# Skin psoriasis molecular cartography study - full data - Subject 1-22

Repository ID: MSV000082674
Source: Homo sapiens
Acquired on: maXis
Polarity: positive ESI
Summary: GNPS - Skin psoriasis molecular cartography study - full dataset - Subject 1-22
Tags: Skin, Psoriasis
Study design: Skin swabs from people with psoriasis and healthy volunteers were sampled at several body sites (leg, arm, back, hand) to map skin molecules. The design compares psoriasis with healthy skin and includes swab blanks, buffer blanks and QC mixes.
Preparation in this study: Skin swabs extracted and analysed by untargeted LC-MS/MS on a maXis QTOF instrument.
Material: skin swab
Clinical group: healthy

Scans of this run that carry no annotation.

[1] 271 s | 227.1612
227.162 100
195.086 8
186.009 6
112.058 10

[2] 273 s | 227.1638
227.161 100
210.156 6
204.045 8
194.159 5
193.157 5
185.087 8
184.977 9
167.106 11
163.144 2
141.089 8
127.115 13
123.078 7
107.085 10

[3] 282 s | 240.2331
240.235 100
224.162 11
199.140 9
183.164 4
163.077 19

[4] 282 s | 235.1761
207.051 17
173.089 17
86.095 100

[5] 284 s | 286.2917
286.294 25
241.238 19
240.232 100

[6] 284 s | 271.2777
271.278 100
254.240 15
240.229 80
233.193 11
219.102 10
183.135 13
182.163 11
181.089 16
179.024 11
170.006 12
169.030 7
109.096 4

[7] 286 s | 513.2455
513.246 100
511.265 12
481.271 6
461.310 7
453.205 6
443.308 5
437.237 4
415.059 6
414.068 5
351.188 6
344.168 5
335.126 7
331.183 4
284.181 6
283.173 9
263.140 10
243.148 7
239.161 10
210.992 7
177.109 9
133.085 14
131.067 8
117.088 9
107.067 9

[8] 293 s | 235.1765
86.095 100

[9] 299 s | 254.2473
254.245 100
238.229 13
237.221 3
224.231 11
219.175 5
196.025 6
189.995 10

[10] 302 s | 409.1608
409.156 100
407.154 7
351.187 12
324.141 7
288.134 6
195.103 7

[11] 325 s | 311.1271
311.126 100
309.288 9
309.207 6
292.209 6
283.941 5
247.108 8
203.186 14
193.122 7
168.035 9
142.940 17
137.095 11

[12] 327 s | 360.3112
360.315 100
342.315 12
320.199 10
320.133 11
256.241 12
255.233 50
217.040 15
189.164 11
132.881 5
132.823 4
132.101 43

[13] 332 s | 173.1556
173.156 100
154.110 6
97.099 14
89.061 40

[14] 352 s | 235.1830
235.179 100
217.108 2
216.999 2
194.002 2
192.946 1
174.922 2
125.036 2
101.098 3
87.095 2
86.094 20

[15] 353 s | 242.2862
242.285 100
191.186 8
136.083 6
93.072 13

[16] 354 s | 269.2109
269.207 100
267.157 6
251.145 6
223.130 9
215.146 9
116.001 8

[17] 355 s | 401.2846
401.289 100
399.351 6
399.271 18
399.179 4
349.241 4
343.959 5
341.207 2
340.219 4
299.923 4
297.288 2
296.288 11
290.917 4
177.060 4
125.097 6
102.062 6
97.022 4

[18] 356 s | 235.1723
219.145 45
207.149 26
179.106 100
86.097 17

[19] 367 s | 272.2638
270.319 100
254.248 11
232.141 6
229.104 11
211.204 9
121.065 9
95.088 14
85.032 12

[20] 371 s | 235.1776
211.977 10
210.952 20
111.085 18
86.096 100

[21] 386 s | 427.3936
427.389 20
325.328 14
324.325 100

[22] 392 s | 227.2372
227.240 100
210.189 13
185.191 25
157.075 18
153.166 19
140.151 13
125.138 28
113.132 18
111.115 16
98.109 23
97.102 28

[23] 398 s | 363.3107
363.314 100
361.359 12
361.287 4
328.259 4
269.305 3
257.247 5
225.097 5
214.238 3
196.124 24
195.121 64
177.114 24
133.086 11
111.113 5
107.068 9
90.062 7
89.057 7
85.098 8

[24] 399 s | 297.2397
297.239 100
280.231 2
279.179 2

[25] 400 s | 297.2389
297.239 100
295.262 2
295.174 2
257.243 3
253.246 4
193.103 1

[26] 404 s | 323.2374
277.184 5
272.005 5
232.104 6
116.994 6
99.994 8
98.982 100

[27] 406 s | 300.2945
300.290 100
298.358 7
283.263 9
263.126 4
257.176 4
243.199 4
242.134 4
225.188 4
175.163 3
109.102 6
105.063 6

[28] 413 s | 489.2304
489.225 20
487.354 44
487.150 4
473.374 5
472.365 5
471.361 12
421.251 6
407.155 5
383.147 6
369.174 10
341.312 7
283.252 6
251.109 7
250.117 6
249.114 15
205.109 7
203.098 4
187.096 8
133.092 6
131.082 8
131.067 7
123.118 7
119.049 14
106.072 7
105.070 100
89.056 7
87.040 5
81.069 6
75.041 4

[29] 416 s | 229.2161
229.214 100
191.176 4
171.135 4
132.124 7
103.074 9
101.098 5
90.065 7
89.058 22
85.102 16
84.085 10

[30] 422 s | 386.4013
368.394 100
367.292 21
350.381 15
338.370 55
327.287 22
324.329 32
155.101 36
131.066 24
97.062 41
95.088 54

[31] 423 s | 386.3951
386.397 100
369.408 23
369.157 10
368.390 40
359.202 13
350.376 7
345.162 13
325.366 7
312.917 3
189.136 11
153.156 9
123.080 9
98.982 12

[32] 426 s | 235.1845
235.182 100
219.208 13
217.763 4
86.095 88

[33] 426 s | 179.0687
179.072 64
161.059 100
133.062 27

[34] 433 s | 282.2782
267.253 50
265.254 100
258.986 42
243.228 29
240.269 51
237.220 32
225.218 53
207.113 38
202.055 63
196.169 46
121.099 77

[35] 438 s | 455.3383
455.339 100
453.394 4
436.375 8
435.371 12
393.346 4
390.218 4
373.353 4
371.156 4
285.274 4
283.201 3
253.248 6
240.158 6
237.137 7
205.156 5
203.126 6
177.160 4
143.109 8

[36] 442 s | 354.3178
354.318 100
349.315 30
337.302 12
336.311 6
333.307 17
332.314 27
331.309 94
313.291 36
296.299 7
272.256 8
265.258 11
247.233 7
230.134 8
212.201 16
203.187 13
175.110 19
167.130 14
149.131 16
147.087 13
117.068 16
99.065 27
97.042 16
95.015 13

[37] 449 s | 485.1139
485.110 100
482.355 11
469.351 7
467.136 9
466.139 8
465.132 9
435.041 11
432.083 3
431.094 9
429.093 20
427.144 7
417.030 3
362.021 17
360.023 7
359.031 57
355.178 10
344.987 10
341.018 7
319.941 12
235.093 11
228.233 11
225.044 9
189.023 2
187.101 9
185.118 13
168.110 14
146.110 10
133.088 17
89.053 13

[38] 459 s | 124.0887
124.527 2
124.088 100
123.117 13
123.091 7

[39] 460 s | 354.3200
354.320 76
349.310 7
332.308 16
331.300 100
313.292 22
307.310 5
253.289 5
250.094 5
247.216 6
235.125 5
197.165 8
192.223 4
177.136 6
163.120 7
148.078 6
121.065 8
117.075 8
101.043 6
99.061 5
97.044 5
95.021 5
89.037 6

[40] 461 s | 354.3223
354.321 100
349.326 24
332.309 31
331.300 67
320.188 26
317.146 18
316.246 4
314.293 13
313.292 24
295.081 17
287.267 16
283.262 11
221.114 20
151.136 12
137.135 17
131.089 20
103.055 31
77.006 19
